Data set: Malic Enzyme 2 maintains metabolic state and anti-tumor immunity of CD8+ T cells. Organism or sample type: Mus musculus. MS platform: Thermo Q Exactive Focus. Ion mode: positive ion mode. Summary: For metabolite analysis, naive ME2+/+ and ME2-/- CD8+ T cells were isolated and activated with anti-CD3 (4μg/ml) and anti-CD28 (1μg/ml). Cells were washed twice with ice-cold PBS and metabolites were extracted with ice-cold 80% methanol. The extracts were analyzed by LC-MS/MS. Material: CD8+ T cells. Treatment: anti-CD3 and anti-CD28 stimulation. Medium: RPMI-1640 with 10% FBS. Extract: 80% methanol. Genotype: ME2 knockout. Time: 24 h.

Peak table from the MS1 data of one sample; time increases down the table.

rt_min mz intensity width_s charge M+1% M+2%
4.59 175.086 1.3e5 28 - - -
4.59 846.292 1.3e5 108 - - -
4.61 860.616 1.1e6 13 1 55 -
4.61 830.568 8.2e5 15 - - -
4.63 89.843 4.5e5 24 - - -
4.63 818.606 4.4e5 11 1 55 -
4.63 92.509 1.2e5 11 - - -
4.66 831.572 4.3e5 16 - - -
4.66 92.733 2.2e5 12 - - -
4.67 862.632 3.7e5 14 1 59 -
4.67 108.081 1.3e5 100 - - -
4.67 92.845 1.2e5 12 - - -
4.69 820.622 3.8e5 12 1 53 -
4.69 790.573 1.5e5 21 - - -
4.70 86.952 1.1e6 5 - - -
4.70 792.590 8.8e5 11 1 51 -
4.70 766.574 3.5e5 16 1 54 -
4.72 794.606 2.4e6 14 1 55 -
4.72 89.954 3.9e5 12 - - -
4.72 822.601 3.4e5 11 1 56 -
4.72 89.619 3.0e5 10 - - -
4.72 92.957 1.3e5 11 - - -
4.73 89.843 7.8e5 10 - - -
4.73 87.064 7.8e5 5 - - -
4.73 794.571 5.1e5 14 1 59 -
4.73 797.625 2.8e5 12 1 23 -
4.73 864.647 2.2e5 15 1 57 -
4.73 89.730 1.5e5 10 - - -
4.73 820.586 1.5e5 15 1 60 -
4.73 367.029 1.2e5 5 - - -
4.75 796.585 7.4e5 12 1 62 -
4.75 90.178 3.7e5 7 - - -
4.75 782.606 2.5e5 10 1 57 -
4.75 793.556 1.3e5 9 - - -
4.75 822.636 1.2e5 17 1 75 -
4.76 804.552 9.8e5 11 1 45 -
4.76 90.067 7.5e5 13 - - -
4.76 838.630 7.2e5 16 1 58 -
4.76 610.184 2.4e5 603 - - -
4.76 184.073 2.4e5 29 - - -
4.76 85.399 1.4e5 11 - - -
4.76 86.728 1.3e5 10 - - -
4.78 86.952 1.9e6 8 - - -
4.78 796.619 6.0e5 13 - - -
4.79 174.128 4.4e5 695 - - -
4.79 87.175 2.5e5 10 - - -
4.79 754.573 2.0e5 12 1 38 -
4.79 791.574 1.2e5 32 - - -
4.81 104.107 1.5e6 15 - - -
4.81 79.452 2.8e5 51 - - -
4.81 782.522 2.6e5 11 1 52 -
4.81 778.538 2.1e5 11 1 62 -
4.82 768.555 1.2e6 15 1 46 -
4.82 740.558 2.6e5 13 1 68 -
4.84 813.619 6.7e5 16 - - -
4.84 87.288 1.8e5 5 - - -
4.84 798.599 1.7e5 16 1 62 -
4.84 84.509 1.5e5 28 - - -
4.84 771.609 1.5e5 14 - - -
4.85 754.538 1.5e6 11 1 48 -
4.88 87.176 4.3e5 12 - - -
4.88 814.624 1.8e5 15 - - -
4.88 774.601 1.4e5 20 1 54 -
4.90 770.569 3.5e5 10 1 44 -
4.91 87.400 2.0e5 13 - - -
4.93 772.586 3.8e5 13 1 52 -
4.93 712.528 2.6e5 10 1 32 -
4.95 756.554 1.4e6 12 1 46 -
4.95 84.286 5.1e5 12 - - -
4.95 358.368 4.1e5 16 - - -
4.95 84.397 2.4e5 12 - - -
4.98 762.591 1.2e6 14 1 19 -
4.98 744.590 4.8e5 15 1 49 -
4.98 84.509 4.5e5 15 - - -
4.98 744.554 3.8e5 14 - - -
4.98 789.618 1.4e5 17 - - -
5.02 746.606 5.3e5 17 1 46 -
5.02 330.336 2.4e5 14 1 17 -
5.02 84.621 2.1e5 14 - - -
5.02 877.546 1.6e5 183 - - -
5.02 745.558 1.5e5 13 - - -
5.04 730.538 1.2e6 13 1 42 -
5.04 746.570 7.8e5 14 1 46 -
5.04 81.395 3.9e5 11 - - -
5.04 718.574 2.7e5 14 1 54 -
5.04 81.506 1.5e5 12 - - -
5.05 192.138 1.3e5 61 - - -
5.08 718.539 4.7e5 16 1 44 -
5.08 302.305 1.3e5 15 - - -
5.10 704.523 7.0e5 13 1 46 -
5.10 720.554 2.9e5 14 - - -
5.11 734.570 1.2e6 16 1 47 14
5.14 721.557 1.2e5 10 - - -
5.16 706.538 2.0e6 12 1 44 11
5.20 692.523 1.3e5 9 - - -
5.22 664.528 4.6e5 10 1 38 -
5.22 678.507 3.5e5 10 - - -
5.27 679.510 1.5e5 10 - - -
5.34 214.253 2.5e5 38 - - -
5.37 104.107 1.4e6 40 - - -
